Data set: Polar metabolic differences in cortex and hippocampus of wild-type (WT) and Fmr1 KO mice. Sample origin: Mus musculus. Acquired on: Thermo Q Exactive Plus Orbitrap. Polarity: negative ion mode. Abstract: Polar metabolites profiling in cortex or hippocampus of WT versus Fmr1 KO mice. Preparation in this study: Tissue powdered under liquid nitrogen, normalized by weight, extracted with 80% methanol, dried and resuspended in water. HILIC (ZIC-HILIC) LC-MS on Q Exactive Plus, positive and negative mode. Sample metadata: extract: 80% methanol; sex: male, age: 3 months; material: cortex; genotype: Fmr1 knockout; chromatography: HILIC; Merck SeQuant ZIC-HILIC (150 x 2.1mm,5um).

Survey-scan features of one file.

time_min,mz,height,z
6.54,173.117,3.4e4,-
6.54,188.939,3.3e4,-
6.57,190.071,9.9e4,-
6.57,128.071,6.6e4,-
6.57,204.913,3.9e4,-
6.59,152.022,1.5e5,-
6.59,195.044,7.9e4,-
6.59,151.019,6.7e4,-
6.59,151.030,5.2e4,-
6.59,279.099,4.4e4,1
6.59,161.045,3.8e4,-
6.59,157.051,3.7e4,-
6.59,273.110,3.6e4,-
6.59,96.008,3.4e4,-
6.59,155.946,3.2e4,-
6.62,123.044,1.7e5,-
6.62,325.042,8.1e4,-
6.62,256.059,6.2e4,-
6.62,74.989,3.2e4,-
6.62,135.044,3.2e4,-
6.62,199.097,3.0e4,-
6.64,129.091,1.4e5,-
6.64,213.000,5.9e4,-
6.64,131.034,4.3e4,-
6.64,122.966,3.5e4,-
6.66,159.029,2.4e5,-
6.66,108.019,2.2e5,-
6.66,161.008,5.8e4,-
6.66,225.099,5.1e4,-
6.66,110.975,3.9e4,-
6.66,186.078,3.5e4,-
6.69,166.065,3.2e4,-
6.69,478.083,2.9e4,-
6.69,456.101,7.9e4,1
6.71,121.028,2.8e5,-
6.71,89.021,6.6e4,-
6.71,170.081,3.7e4,-
6.74,308.099,6.0e4,-
6.74,100.984,4.4e4,-
6.74,320.041,4.0e4,1
6.74,122.035,3.5e4,-
6.76,165.076,1.7e5,-
6.76,344.059,5.2e4,-
6.78,147.029,2.4e5,-
6.78,150.041,1.1e5,-
6.78,808.121,5.6e4,-
6.78,413.179,4.2e4,-
6.78,139.006,3.2e4,-
6.79,283.081,5.6e4,-
6.79,464.036,3.3e4,1
6.81,304.067,2.3e5,1
6.81,117.018,1.7e5,-
6.81,565.177,1.5e5,-
6.81,294.994,1.0e5,-
6.81,587.159,7.3e4,1
6.81,135.944,3.8e4,-
6.81,493.173,3.2e4,-
6.83,85.028,2.2e5,-
6.83,187.108,8.8e4,-
6.83,347.026,7.0e4,-
6.86,111.008,2.0e5,-
6.86,127.075,5.1e4,-
6.86,117.055,3.8e4,-
6.86,566.180,3.5e4,-
6.86,507.123,3.6e4,1
6.88,219.098,9.7e4,-
6.88,189.076,8.5e4,-
6.88,145.051,4.6e4,-
6.88,140.985,4.5e4,-
6.90,154.946,3.1e5,-
6.90,101.023,2.2e5,-
6.90,168.077,1.2e5,-
6.90,485.141,1.1e5,1
6.90,372.971,6.2e4,-
6.90,133.991,4.4e4,-
6.90,272.089,3.8e4,-
6.90,204.087,3.4e4,-
6.90,131.070,3.1e4,-
6.91,259.130,1.1e5,-
6.93,232.925,1.2e5,-
6.93,406.903,3.7e4,-
6.93,226.012,3.6e4,-
6.93,396.116,3.3e4,-
6.93,292.892,3.3e4,-
6.93,86.023,2.9e4,-
6.95,95.979,1.5e5,-
6.95,71.013,1.4e5,-
6.95,145.061,1.1e5,-
6.95,173.957,6.4e4,-
6.95,421.079,5.4e4,-
6.95,180.073,5.2e4,-
6.95,174.954,4.5e4,-
6.95,81.044,3.3e4,-
6.96,384.127,1.1e5,-
6.96,433.194,4.2e4,1
6.98,105.018,2.9e5,-
6.98,121.040,2.2e5,-
6.98,87.007,2.0e5,-
6.98,216.087,1.8e5,-
6.98,179.055,1.6e5,-
